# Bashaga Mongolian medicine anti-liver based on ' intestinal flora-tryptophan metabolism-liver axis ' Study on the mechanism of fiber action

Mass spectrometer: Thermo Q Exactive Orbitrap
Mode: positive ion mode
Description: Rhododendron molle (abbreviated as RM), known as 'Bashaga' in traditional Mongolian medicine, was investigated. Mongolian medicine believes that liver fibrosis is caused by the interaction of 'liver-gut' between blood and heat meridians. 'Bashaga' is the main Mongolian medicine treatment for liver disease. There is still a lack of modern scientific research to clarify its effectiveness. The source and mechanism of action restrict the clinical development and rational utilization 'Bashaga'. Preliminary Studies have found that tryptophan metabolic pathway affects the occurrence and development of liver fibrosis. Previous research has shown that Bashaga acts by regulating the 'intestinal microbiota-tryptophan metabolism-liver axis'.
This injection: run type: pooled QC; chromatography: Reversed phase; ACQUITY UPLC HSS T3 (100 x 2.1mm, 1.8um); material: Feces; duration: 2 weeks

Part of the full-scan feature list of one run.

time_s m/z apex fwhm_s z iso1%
213 307.1907 1.1e6 28 - -
213 237.1489 1.1e6 30 - -
213 349.2590 1.1e6 11 - -
213 371.2418 1.1e6 13 - -
213 331.2483 1.1e6 13 - -
213 151.0758 1.1e6 13 - -
213 207.0656 8.6e5 21 - -
213 149.0601 8.4e5 11 - -
213 389.1602 8.3e5 8 - -
213 317.2116 8.3e5 28 - -
213 235.1332 8.3e5 40 - -
213 289.1803 7.1e5 23 - -
213 288.2173 7.0e5 11 - -
213 273.1853 7.0e5 38 - -
213 297.1694 6.6e5 34 - -
213 399.2726 6.3e5 21 - -
213 273.1685 5.9e5 15 - -
213 168.1023 5.9e5 8 - -
213 161.1328 5.5e5 28 - -
213 135.0808 5.5e5 40 - -
213 427.2316 5.4e5 17 - -
213 374.2908 5.0e5 13 - -
213 331.1908 4.8e5 40 - -
213 277.1439 4.8e5 26 - -
213 271.1543 4.8e5 27 - -
213 371.1495 4.7e5 8 - -
213 343.2123 4.6e5 11 - -
213 133.0652 4.5e5 26 - -
213 443.2794 4.4e5 26 - -
213 415.2676 4.2e5 30 - -
213 407.2059 3.9e5 30 - -
213 299.2009 3.9e5 41 - -
213 345.2279 3.7e5 38 - -
213 371.1133 3.7e5 11 - -
213 299.1855 3.7e5 32 - -
213 381.1905 3.6e5 15 - -
213 257.1750 3.5e5 23 - -
213 337.1635 3.2e5 30 - -
213 229.1229 3.1e5 11 - -
213 363.2385 3.1e5 13 - -
213 373.2593 2.7e5 23 - -
213 171.1172 2.4e5 28 - -
213 129.0703 2.4e5 23 - -
215 430.3172 1.7e6 13 - -
215 206.0816 1.6e6 6 - -
215 621.2931 1.5e6 11 - -
215 239.1645 1.2e6 30 - -
215 251.1283 1.2e6 13 - -
215 448.2805 1.1e6 11 - -
215 134.0604 1.1e6 13 - -
215 351.2170 9.2e5 34 - -
215 398.3104 8.6e5 17 - -
215 241.1438 8.0e5 13 - -
215 281.1752 7.5e5 36 - -
215 359.1499 7.4e5 9 - -
215 325.2013 7.2e5 30 - -
215 432.2968 7.2e5 11 - -
215 427.2829 6.4e5 55 - -
215 336.2538 6.3e5 8 - -
215 463.3055 5.3e5 23 - -
215 235.0969 4.8e5 11 - -
215 205.1228 4.1e5 38 - -
215 245.1540 3.9e5 30 - -
215 153.0913 3.5e5 64 - -
215 139.0757 3.5e5 42 - -
215 311.1851 3.3e5 19 - -
215 293.1751 3.0e5 36 - -
215 157.1016 3.0e5 23 - -
217 284.0584 2.3e6 6 - -
217 391.1394 2.2e6 9 - -
217 413.1213 2.1e6 9 - -
217 329.2327 1.1e6 17 - -
217 435.1656 9.3e5 6 - -
217 413.2520 9.2e5 17 - -
217 249.1126 8.2e5 15 - -
217 447.3112 7.4e5 36 - -
217 125.0966 7.2e5 15 - -
217 472.2434 7.1e5 6 - -
217 333.2428 7.0e5 24 - -
217 453.2979 6.9e5 21 - -
217 417.1554 6.8e5 13 - -
217 319.1659 6.6e5 9 - -
217 436.2694 6.4e5 11 - -
217 263.1646 5.9e5 30 - -
217 315.2324 5.3e5 26 - -
217 273.2217 5.2e5 21 - -
217 327.1594 4.9e5 13 - -
217 247.1333 4.9e5 34 - -
217 339.1796 4.6e5 21 - -
217 171.1020 4.4e5 11 - -
217 477.3217 4.3e5 26 - -
217 215.1436 4.2e5 19 - -
217 301.2167 4.1e5 38 - -
217 217.1227 4.0e5 36 - -
217 303.1598 4.0e5 9 - -
217 153.0550 3.9e5 17 - -
217 449.3267 3.9e5 30 - -
217 409.2209 3.6e5 23 - -
217 177.0914 3.6e5 38 - -
217 261.1490 3.5e5 30 - -
